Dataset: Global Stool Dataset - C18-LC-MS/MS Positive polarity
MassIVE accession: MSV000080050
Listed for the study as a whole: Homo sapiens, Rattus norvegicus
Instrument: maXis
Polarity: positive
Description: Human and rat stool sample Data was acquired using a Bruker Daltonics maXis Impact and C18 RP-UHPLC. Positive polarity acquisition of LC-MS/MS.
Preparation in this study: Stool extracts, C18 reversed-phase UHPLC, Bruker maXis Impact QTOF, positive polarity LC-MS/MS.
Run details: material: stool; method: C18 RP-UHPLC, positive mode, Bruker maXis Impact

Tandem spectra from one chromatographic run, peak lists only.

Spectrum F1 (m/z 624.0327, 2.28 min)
351.9594 2
393.9694 4
415.9716 2
455.9851 4
475.9921 2
477.9893 6
540.0051 18
541.0094 2
558.0151 5
622.0292 100
624.0327 3

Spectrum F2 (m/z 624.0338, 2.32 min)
331.9506 3
351.9608 2
393.9718 5
415.9724 3
475.9908 3
477.9857 8
540.0045 16
541.0070 2
558.0156 6
622.0298 100
624.0321 2

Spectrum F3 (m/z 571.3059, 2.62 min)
98.0573 8
127.0844 7
133.0606 7
143.1187 7
155.0810 6
186.0879 6
197.1296 16
212.1025 11
213.0873 24
213.1245 6
215.1385 37
216.0975 7
216.1397 10
225.1251 10
230.1123 100
231.1031 28
232.1318 7
243.1326 22
244.1349 9
256.1292 8
323.1964 7
509.2275 6

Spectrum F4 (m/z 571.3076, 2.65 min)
129.0657 9
133.0619 7
141.0675 7
143.1199 6
145.0593 8
155.0798 8
197.1261 9
199.0701 6
204.0811 6
212.1026 7
213.0855 17
215.1384 55
216.1410 8
230.1130 100
231.0965 23
243.1321 29
244.1388 12
315.2052 6
329.1828 12
332.1775 8
342.2004 7
408.1858 8

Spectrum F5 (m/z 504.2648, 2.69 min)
120.0766 12
127.0844 15
129.0995 18
164.0485 11
173.1271 100
174.1298 13
183.1106 14
195.1143 14
201.1222 94
202.1220 15
203.0569 12
203.0985 19
215.1012 25
229.1184 14
273.1288 15
283.1733 17
286.1312 14
294.1768 18
312.1922 24
316.1495 42
329.1543 16
335.2165 12

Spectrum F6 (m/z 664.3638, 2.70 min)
98.0557 7
126.0543 11
127.0852 7
163.0404 6
195.1104 16
196.1134 6
199.1090 5
204.0886 7
207.1089 6
215.1434 7
274.1384 18
283.1733 5
294.1813 7
371.1919 100
371.2375 9
372.1992 14
391.2302 16
398.2009 6
448.1974 5
464.2455 6
622.0358 6
664.3641 44

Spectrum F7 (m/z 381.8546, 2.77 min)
95.0632 8
110.0706 90
112.0883 9
115.0845 9
120.0814 22
126.0528 8
127.0506 11
136.0741 8
156.0758 100
157.0775 9
172.0708 8
173.1277 9
183.1098 12
185.1019 8
192.1103 9
199.1061 23
221.1298 11
227.1010 15
231.1089 9
285.0959 9
287.1501 14
300.1237 8

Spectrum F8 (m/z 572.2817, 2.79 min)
110.0700 43
112.0864 19
129.0662 13
139.0702 14
145.0560 12
156.0759 100
171.0787 12
187.1062 48
197.1302 12
215.1389 40
217.1191 12
219.1242 15
230.1120 60
231.1156 20
237.1335 24
243.1337 17
255.1426 31
259.1049 16
287.1477 21
329.1811 13
500.2552 14
572.2833 22

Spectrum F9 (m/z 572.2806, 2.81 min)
110.0717 23
112.0883 15
117.0622 14
120.0795 11
126.0506 9
137.0701 12
156.0766 100
157.0795 10
187.1056 24
212.1047 9
213.0898 11
215.1364 15
227.1029 12
230.1136 45
231.1109 11
243.1326 21
255.1426 23
287.1510 30
360.1819 10
392.1787 12
395.1445 11
572.2761 21

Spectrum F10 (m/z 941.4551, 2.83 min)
153.0155 6
217.1181 7
266.1884 6
294.1788 26
295.1797 14
331.1257 16
351.2039 12
351.2346 12
368.0496 7
377.2156 13
378.2158 7
395.2278 45
400.1826 6
428.1751 10
611.3380 100
612.3425 35
624.2961 18
625.2992 13
698.3580 8
725.3439 64
726.3470 23
941.4534 41

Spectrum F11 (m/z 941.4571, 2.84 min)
217.1165 7
260.0877 7
266.1874 10
294.1797 28
311.2037 7
312.1892 7
318.1612 8
331.1213 8
395.2287 38
396.2339 14
409.2038 9
428.1804 10
573.2661 7
611.3408 100
612.3421 38
613.3439 10
624.2979 23
707.3334 8
725.3447 61
726.3455 23
727.3471 10
941.4546 33

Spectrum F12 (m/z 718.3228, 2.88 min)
127.0874 10
147.0723 13
155.0804 14
167.1185 8
171.0750 17
185.0952 9
201.1242 34
205.0788 8
213.0876 37
229.1160 23
230.1169 11
284.1246 8
298.1378 40
302.1335 100
303.1382 23
381.1750 10
399.1851 21
400.1900 13
403.1818 14
454.1883 10
456.1970 9
682.3023 10

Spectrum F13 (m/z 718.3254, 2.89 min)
155.0828 10
201.1240 27
202.1277 9
204.0837 9
213.0846 18
214.0893 9
226.1184 12
229.1159 33
284.1299 11
298.1382 34
302.1339 100
303.1367 30
316.1609 15
324.1187 8
349.1870 8
353.1830 9
399.1844 24
400.1887 10
408.2267 8
417.1963 11
454.1891 14
718.3209 9

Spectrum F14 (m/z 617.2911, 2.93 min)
120.0798 54
127.0883 72
129.0993 89
136.0751 87
141.1004 100
143.0795 56
155.0793 54
169.0961 59
171.0746 68
177.0529 64
187.1420 53
191.0502 89
268.1268 73
281.1124 52
300.1131 62
301.1465 50
345.1478 58
397.1717 51
414.1916 70
511.2508 78
535.2552 52
540.0052 87

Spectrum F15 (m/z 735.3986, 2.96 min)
166.0608 10
169.0962 16
169.1320 12
185.0894 9
187.1061 12
199.1112 15
219.1182 9
244.1273 10
254.1090 11
266.1522 16
274.1391 15
275.1383 10
337.2209 13
347.1555 35
348.1584 11
352.1404 9
371.1905 100
372.1926 27
437.2191 10
521.1607 10
664.3596 18
735.4020 22

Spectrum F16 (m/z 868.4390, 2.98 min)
47.0747 5
126.0574 8
180.7818 5
197.1261 8
203.1008 6
214.1167 6
254.1068 7
274.1411 6
292.1476 5
314.1728 8
335.1147 5
371.1932 100
371.2561 5
372.1930 23
498.2513 7
499.2589 5
548.1243 5
567.3143 10
568.3198 5
720.3812 7
866.4474 5
868.4371 11

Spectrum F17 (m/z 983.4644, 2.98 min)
169.1322 8
195.1131 6
197.1270 6
234.1197 7
296.1614 5
338.1490 5
389.1631 6
429.1985 46
430.1991 11
456.2007 6
470.2570 6
480.2522 5
486.2193 100
487.2192 30
488.2259 5
498.2510 8
555.2719 5
577.2868 7
625.3155 7
682.3450 11
683.3464 10
983.4658 18

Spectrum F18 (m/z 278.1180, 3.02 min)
156.0803 3
167.0729 20
168.0757 3
183.0678 22
184.0764 100
185.0790 14

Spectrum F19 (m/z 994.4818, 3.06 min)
266.1871 4
294.1780 30
295.1838 11
314.1674 5
331.1270 4
353.1834 9
371.1911 100
372.1951 21
409.2076 5
486.2198 9
567.3149 4
596.3079 4
620.0680 4
624.2993 11
625.3052 7
627.3377 6
664.3651 34
665.3629 16
666.3710 5
722.3505 4
919.4509 4
994.4802 20

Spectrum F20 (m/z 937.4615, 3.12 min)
126.0556 3
204.0878 3
212.1371 6
213.1408 3
217.1165 8
266.1851 4
294.1799 32
295.1843 5
314.1702 100
315.1736 21
316.1759 3
428.1783 5
507.1797 3
525.2402 3
596.3028 3
607.3448 35
608.3488 16
609.3476 4
624.2953 30
625.3035 8
626.3054 4
937.4647 11

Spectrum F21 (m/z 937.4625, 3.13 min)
195.1118 6
212.1395 7
217.1180 11
218.1180 3
260.0885 4
266.1853 8
294.1792 48
295.1841 7
314.1700 100
315.1744 20
331.1195 5
391.2292 3
409.2063 5
428.1779 5
525.2280 3
607.3455 39
608.3463 16
609.3503 5
610.3467 5
624.3000 24
625.2996 9
937.4617 17

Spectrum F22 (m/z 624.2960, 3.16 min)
331.9525 3
393.9694 5
413.9740 4
415.9681 3
455.9884 3
475.9931 5
477.9874 5
540.0062 16
558.0165 5
622.0294 100

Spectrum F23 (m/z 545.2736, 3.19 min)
101.0690 43
120.0802 42
146.0267 57
177.0544 29
183.1155 34
187.1054 35
191.0485 58
197.1268 45
201.1194 33
215.0818 34
217.1161 29
224.1366 36
240.1059 34
244.1318 36
245.1247 31
267.1323 36
311.1725 100
330.1605 41
414.1834 44
415.1609 33
425.1794 39
432.1873 35

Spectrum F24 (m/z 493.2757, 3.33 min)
102.0539 19
119.0479 17
136.0740 20
137.0232 34
150.0563 16
155.1164 44
159.0739 18
169.1378 15
173.0901 16
183.1468 13
187.1434 44
189.0521 18
214.1900 20
229.2012 24
251.0726 26
257.0792 15
265.0846 100
266.0894 31
279.0973 20
279.1390 17
476.2589 14
493.2792 76

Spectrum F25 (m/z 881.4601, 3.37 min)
98.0606 4
126.0538 7
167.1172 5
195.1118 7
199.1791 4
259.0905 5
277.1072 4
294.1820 3
371.1853 6
379.1971 3
393.2792 3
461.1819 4
462.1827 6
508.2361 6
558.2386 19
559.2401 10
621.2022 3
655.2919 100
656.2954 33
657.3007 11
734.4135 4
881.4564 13

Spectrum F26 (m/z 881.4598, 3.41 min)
126.0548 7
195.1119 10
205.0972 5
259.0880 4
296.0473 4
371.1891 9
379.2018 5
394.1989 5
461.1898 12
462.1986 4
508.2322 5
513.1303 5
536.2526 4
558.2396 29
559.2425 9
655.2928 100
655.3831 4
656.2978 32
657.2968 11
664.3632 5
878.3563 5
881.4598 17

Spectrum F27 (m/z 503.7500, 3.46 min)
110.0715 54
117.0668 57
118.0855 42
120.0799 68
127.0476 41
130.0517 51
136.0389 40
145.0594 71
172.0703 45
188.1075 55
199.1067 82
201.1216 41
221.1248 55
227.1020 100
228.0984 42
255.1083 39
259.1089 48
287.1472 72
344.1794 80
371.1821 53
401.2096 60
500.2778 94

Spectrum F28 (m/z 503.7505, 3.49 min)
120.0814 35
130.0530 28
136.0756 49
145.0600 100
169.1308 30
172.0693 39
187.1419 33
199.1072 31
201.1222 33
213.1257 28
221.1259 30
227.0991 38
228.1061 28
230.1366 71
244.0934 30
245.1210 33
258.1452 28
277.1934 28
287.1508 35
325.2146 52
331.1277 35
344.1788 47

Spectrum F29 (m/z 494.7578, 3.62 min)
120.0795 32
121.0830 15
129.1003 22
130.0618 13
147.1143 14
156.0777 17
159.0901 13
159.1111 13
173.1272 100
174.1298 13
177.0537 12
188.0713 16
201.1209 29
204.0993 13
205.0979 16
207.1110 16
213.0966 30
227.1034 24
302.1670 12
306.1406 12
355.1600 21
461.2435 14

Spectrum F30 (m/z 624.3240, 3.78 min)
147.0749 2
331.9549 2
393.9691 4
413.9737 2
415.9702 3
455.9854 2
475.9930 4
477.9869 7
540.0053 12
558.0161 6
622.0283 100

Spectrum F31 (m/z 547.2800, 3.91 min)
120.0782 20
129.1008 19
136.0764 100
147.1107 20
181.0620 28
183.1512 18
184.0733 17
202.0824 19
211.1454 22
215.1383 22
229.1502 34
244.1644 75
245.1699 18
251.1008 26
255.0583 17
261.1215 38
271.1440 17
311.0898 17
345.0218 23
358.1726 18
443.2605 20
454.3014 45

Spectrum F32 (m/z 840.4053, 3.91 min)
110.0687 15
157.0957 20
163.0372 15
167.0809 19
169.0963 12
185.0943 16
201.1279 15
203.1019 100
204.1010 12
215.1320 11
244.1336 13
250.1157 16
278.1463 26
296.1647 22
314.1670 17
315.1725 14
383.1955 12
428.1726 13
462.2310 18
475.7340 15
480.2489 12
682.3303 13

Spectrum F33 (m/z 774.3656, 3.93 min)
136.0753 24
145.0489 7
207.1113 12
223.1068 14
230.1141 6
235.1077 23
236.1085 7
251.1060 7
295.1642 14
303.0497 100
304.0531 19
306.1450 20
320.1238 14
338.1352 7
363.1646 6
364.1826 10
391.1604 14
462.1998 6
480.2065 10
625.2584 8
643.2715 7
774.3661 18

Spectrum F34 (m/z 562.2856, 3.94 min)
120.0784 14
136.0756 15
171.0595 14
177.0505 14
187.1075 100
188.1098 13
199.0691 14
199.1018 13
203.1045 32
213.0786 14
229.1501 12
235.1066 37
236.1122 12
263.1029 12
313.0676 27
314.1072 13
391.0840 13
431.1595 12
443.2874 25
475.2594 15
512.1249 15
560.1808 12

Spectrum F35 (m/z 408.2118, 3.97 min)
102.0561 9
120.0808 37
129.1055 11
136.0751 100
162.0931 9
164.0714 8
166.0851 14
173.1280 8
180.1019 15
197.1274 18
204.1026 9
215.1368 26
216.1384 13
228.1029 9
237.1263 10
249.1590 24
277.1533 8
295.1678 15
329.0836 8
339.2172 13
391.1993 9
406.2157 8

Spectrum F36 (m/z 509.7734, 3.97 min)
110.0692 27
118.0833 26
129.1053 27
136.0743 27
175.1075 28
187.1068 100
190.0953 29
197.1270 28
199.1048 36
201.1233 33
202.0851 30
203.1033 33
209.0956 46
212.1061 28
213.1633 26
214.1128 25
215.1397 25
224.1299 26
227.1068 25
235.1080 25
297.1157 28
453.1915 26

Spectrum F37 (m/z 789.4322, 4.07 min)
215.1380 21
226.0823 21
244.0915 100
296.1927 12
298.1358 12
314.2087 13
316.1893 16
339.1663 13
340.1566 14
342.2038 11
357.1760 95
358.1773 19
428.2396 19
440.2072 13
456.2432 48
457.2480 16
470.2538 11
539.2806 31
540.2766 11
557.2883 32
558.2905 11
652.3611 21

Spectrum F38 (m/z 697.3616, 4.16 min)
85.9617 3
110.0742 3
136.0721 4
138.0548 3
143.1171 3
144.0686 6
163.0378 4
173.1293 4
204.0904 3
209.0904 3
213.1628 3
244.0995 3
244.1241 3
305.8193 3
424.1839 4
434.2122 3
475.5474 3
505.2523 4
559.6465 3
589.6877 3
625.3088 3
697.3610 100

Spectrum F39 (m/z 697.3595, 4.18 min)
138.0545 12
156.0747 9
159.0940 12
163.0374 11
183.1467 13
188.0672 12
201.1235 10
213.1192 13
229.1523 9
233.0322 9
258.1053 9
263.1433 9
283.0580 26
292.1068 9
325.0705 24
354.1790 10
391.2072 9
473.2010 9
519.7506 9
561.1945 9
585.2646 10
697.3600 100

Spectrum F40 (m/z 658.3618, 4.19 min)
120.0812 31
129.0977 25
136.0753 66
163.0375 23
169.0964 28
185.1266 25
195.0076 19
215.1445 21
217.0986 19
227.1024 33
229.1486 19
235.1102 20
286.1425 21
292.1397 29
300.1509 27
311.1218 33
318.1491 18
385.2435 28
426.1909 23
471.2399 19
566.2924 22
658.3667 100

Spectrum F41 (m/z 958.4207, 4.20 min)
130.0486 30
136.0769 20
147.0760 100
171.0757 25
216.0956 19
217.0833 19
234.1090 97
262.1179 27
272.1224 14
282.1446 13
285.1176 12
303.1294 14
321.1385 40
359.1663 22
410.2001 19
422.1883 37
523.2341 52
524.2383 14
525.2241 17
616.7659 16
686.3005 12
857.3809 14

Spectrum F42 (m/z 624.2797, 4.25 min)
120.0795 3
132.1011 3
175.0855 2
234.1236 6
247.1256 2
331.9489 2
351.9582 2
393.9692 5
413.9763 3
415.9718 3
455.9849 4
475.9928 5
477.9850 6
525.2280 2
540.0043 18
541.0027 4
558.0140 6
622.0287 100
622.1088 4

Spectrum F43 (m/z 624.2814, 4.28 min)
234.1232 2
393.9699 4
415.9720 3
455.9841 3
475.9929 3
477.9863 7
540.0065 15
541.0043 2
558.0174 5
622.0286 100

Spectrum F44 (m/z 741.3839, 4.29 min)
136.0753 15
143.1157 17
159.0919 23
163.0389 17
173.0900 18
188.0753 14
201.1201 19
215.1407 20
223.0559 16
242.1561 15
245.0730 15
249.1631 21
258.1193 16
260.1437 17
288.1367 22
326.2089 47
327.2098 15
341.2190 17
513.2409 19
516.2264 20
722.3334 18
741.3887 100

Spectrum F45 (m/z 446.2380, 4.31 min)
110.0697 13
117.1027 12
118.1027 12
120.0816 14
132.0796 18
157.0936 12
159.0893 17
160.0761 15
163.0376 12
171.0829 13
173.1257 15
185.1661 16
202.0869 100
203.0871 21
211.1052 21
213.1610 14
219.1136 34
269.1216 12
270.1226 13
281.1032 14
329.1614 15
330.1465 12

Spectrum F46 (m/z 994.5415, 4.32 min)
126.0540 5
195.1138 4
199.1779 2
227.1721 6
324.2308 3
421.2790 4
422.2780 2
508.2395 3
574.2729 6
637.2821 2
671.3234 17
672.3311 7
734.4075 3
768.3765 100
769.3772 40
770.3793 8
771.3885 3
994.5450 21

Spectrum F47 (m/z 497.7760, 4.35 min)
102.0529 32
126.0542 52
132.1003 33
136.0735 42
163.0412 39
167.1169 31
177.0550 44
185.0915 28
195.1129 60
199.1804 85
200.1845 28
215.1367 84
216.1395 45
227.1730 36
243.1329 100
267.1102 28
282.1454 44
296.1220 33
314.1350 44
361.1852 35
383.1916 29
411.1835 72

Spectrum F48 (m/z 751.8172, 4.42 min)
101.0687 15
120.0772 16
173.1282 20
186.0853 13
187.1440 56
188.1458 16
207.1141 13
215.1374 100
216.1413 13
231.1110 26
245.1137 40
248.1393 19
251.0520 14
259.1075 16
274.1334 15
276.1324 17
298.1733 14
316.1825 25
342.1986 14
373.1469 16
390.1692 16
407.1075 13

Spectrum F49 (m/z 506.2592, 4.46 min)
129.1015 12
132.0819 13
136.0735 10
151.0731 17
159.1120 72
160.0751 21
160.1165 10
180.1047 10
187.1054 22
201.1207 19
202.0858 100
202.1269 12
203.0901 26
215.1401 13
219.1113 49
220.1143 11
229.1165 13
229.1576 11
259.1059 10
260.1412 12
288.1513 12
320.1591 42

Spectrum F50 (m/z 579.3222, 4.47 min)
129.0662 19
136.0754 20
152.0310 18
158.1150 20
173.1308 20
197.1349 19
201.1213 42
203.1221 18
215.1380 100
227.1716 18
228.1316 35
229.1521 19
230.1185 22
233.1602 22
243.1343 41
256.1283 19
341.2237 18
342.2038 48
357.1788 26
369.2080 30
387.2242 40
388.2325 36

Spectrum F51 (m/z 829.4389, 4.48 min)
126.0542 14
135.0467 11
148.8881 13
159.1085 19
163.0384 19
201.1231 11
204.0856 15
213.0871 13
235.1091 12
263.1388 14
278.1471 15
297.1253 13
303.1671 13
347.6784 11
529.1960 12
536.7309 11
545.1635 12
584.0193 13
589.7015 12
637.3071 15
708.8447 13
829.4362 100

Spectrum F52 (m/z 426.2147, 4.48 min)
120.0821 5
124.0745 15
125.0778 6
132.0993 2
138.0939 3
180.1012 100
180.1375 3
181.1044 17
182.1069 2
188.0670 2
206.1174 2
210.0538 2
245.0915 2
283.1743 2
303.1688 9
304.1734 3
426.2156 7

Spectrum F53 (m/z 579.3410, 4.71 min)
129.1017 8
136.0733 11
143.1165 7
147.1126 18
159.0912 12
187.1432 100
188.1484 19
197.1237 7
199.1789 12
201.1203 21
215.1355 20
227.1720 10
229.1169 12
230.0766 21
249.1595 9
260.1944 13
328.0765 8
345.1038 27
430.1909 10
456.2368 7
458.1841 21
571.2717 8

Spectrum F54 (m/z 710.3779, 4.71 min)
110.0698 15
120.0787 17
197.1280 11
199.1767 11
201.1210 17
217.1332 10
219.1490 44
220.1520 11
233.1622 17
244.1243 9
247.1441 100
248.1426 34
261.1619 11
300.1160 11
315.2081 11
360.2278 34
361.2281 16
457.2320 33
457.7346 20
563.2670 13
654.2629 12
655.2953 9

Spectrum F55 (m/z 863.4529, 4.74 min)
101.0706 17
132.1028 17
155.0816 14
177.0570 18
195.1172 15
201.1255 19
212.1003 19
214.1585 16
219.1315 18
228.1363 16
229.1131 16
299.1357 36
302.1268 19
339.1657 15
357.1748 33
412.2137 14
430.2286 100
431.2280 15
441.2682 14
442.2667 14
470.2623 31
559.2865 15

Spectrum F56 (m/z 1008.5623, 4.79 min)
195.1112 4
199.1778 3
204.0842 3
227.1725 7
229.1562 3
379.1986 4
411.1857 3
421.2845 5
443.1689 3
472.2116 3
509.2466 4
588.2861 6
589.2872 4
685.3385 16
686.3418 6
734.3983 3
782.3906 100
783.3957 43
784.4025 9
785.3987 3
1006.5544 4
1008.5593 16

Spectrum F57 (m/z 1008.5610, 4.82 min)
126.0554 5
167.1205 4
168.0645 4
195.1122 4
227.1725 11
229.1604 4
294.1761 4
379.2006 5
443.1726 5
508.2413 5
588.2842 4
637.2814 4
638.2810 5
640.2681 4
667.3306 4
685.3409 15
686.3400 9
782.3921 100
783.3961 53
784.3978 14
785.3896 5
1008.5570 17

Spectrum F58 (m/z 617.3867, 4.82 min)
130.0717 36
143.1161 100
157.0945 32
159.1137 29
161.0950 27
167.0806 25
171.0770 44
171.1139 69
172.0812 28
185.0914 40
201.1233 40
259.1992 45
266.1516 61
284.1578 75
302.1479 26
316.1551 25
323.1691 35
341.1803 84
343.1630 27
415.2569 41
454.2685 43
540.0006 60

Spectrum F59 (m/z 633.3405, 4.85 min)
110.0733 19
143.1148 17
163.0373 17
171.1117 13
177.0781 13
199.1039 12
205.0947 16
211.1436 14
239.1436 13
245.1971 12
261.1297 14
277.0610 14
287.1478 14
300.1570 18
310.2220 15
319.1180 13
327.2025 14
393.2161 12
525.2996 18
630.3317 18
631.3287 20
633.3376 100

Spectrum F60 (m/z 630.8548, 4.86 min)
120.0787 79
131.0681 82
143.1170 57
163.0366 95
168.0830 64
186.0951 62
188.0684 73
199.0967 72
201.1171 100
203.1123 54
216.0983 54
217.0753 64
229.1541 75
244.1669 67
393.2105 89
411.1906 62
434.2071 66
437.2295 90
469.2779 60
481.2666 70
568.3467 68
612.3076 61
